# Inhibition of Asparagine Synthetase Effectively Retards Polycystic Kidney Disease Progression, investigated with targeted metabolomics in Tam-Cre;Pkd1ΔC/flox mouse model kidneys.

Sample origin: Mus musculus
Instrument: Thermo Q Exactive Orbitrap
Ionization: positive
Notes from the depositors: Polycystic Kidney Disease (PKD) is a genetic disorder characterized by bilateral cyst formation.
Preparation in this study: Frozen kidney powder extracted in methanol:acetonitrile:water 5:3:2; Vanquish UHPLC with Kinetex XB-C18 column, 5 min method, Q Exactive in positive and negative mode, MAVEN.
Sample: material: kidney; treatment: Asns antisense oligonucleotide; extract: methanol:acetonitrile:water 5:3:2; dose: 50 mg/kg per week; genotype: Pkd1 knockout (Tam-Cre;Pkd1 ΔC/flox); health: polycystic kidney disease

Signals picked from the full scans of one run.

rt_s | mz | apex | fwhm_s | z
234 | 224.012 | 6.4e5 | 12 | -
234 | 201.976 | 5.5e5 | 2 | -
234 | 111.530 | 3.7e5 | 5 | -
234 | 155.987 | 3.6e5 | 7 | -
234 | 280.915 | 3.5e5 | 4 | -
234 | 157.006 | 2.3e5 | 3 | -
234 | 203.971 | 1.8e5 | 4 | -
234 | 234.957 | 1.5e5 | 4 | -
234 | 158.949 | 1.5e5 | 1 | -
235 | 138.995 | 1.3e6 | 8 | -
235 | 114.967 | 9.8e5 | 8 | -
235 | 299.913 | 3.2e5 | 7 | -
235 | 878.751 | 3.0e5 | 5 | -
235 | 303.884 | 2.6e5 | 4 | -
235 | 822.184 | 2.5e5 | 3 | -
235 | 215.980 | 1.9e5 | 3 | -
235 | 456.168 | 1.7e5 | 10 | -
235 | 145.990 | 1.7e5 | 2 | -
235 | 254.915 | 1.6e5 | 3 | -
235 | 810.507 | 1.6e5 | 2 | -
235 | 174.957 | 1.3e5 | 2 | -
235 | 241.884 | 1.0e6 | 4 | -
235 | 172.006 | 8.6e5 | 11 | -
235 | 72.937 | 2.6e5 | 8 | -
235 | 130.979 | 2.0e5 | 5 | -
235 | 128.951 | 1.7e5 | 6 | -
235 | 153.959 | 1.6e5 | 4 | -
235 | 112.024 | 1.6e5 | 2 | -
235 | 482.361 | 1.6e5 | 5 | -
235 | 259.894 | 5.4e5 | 6 | -
235 | 822.560 | 2.9e5 | 4 | -
235 | 285.400 | 2.5e5 | 3 | -
235 | 99.015 | 2.0e5 | 5 | -
235 | 115.979 | 1.8e5 | 5 | -
235 | 121.966 | 1.6e5 | 8 | -
235 | 85.076 | 6.8e5 | 1 | -
235 | 131.035 | 5.3e5 | 2 | -
235 | 113.029 | 3.8e5 | 5 | -
235 | 169.977 | 3.3e5 | 8 | -
235 | 100.932 | 2.6e5 | 6 | -
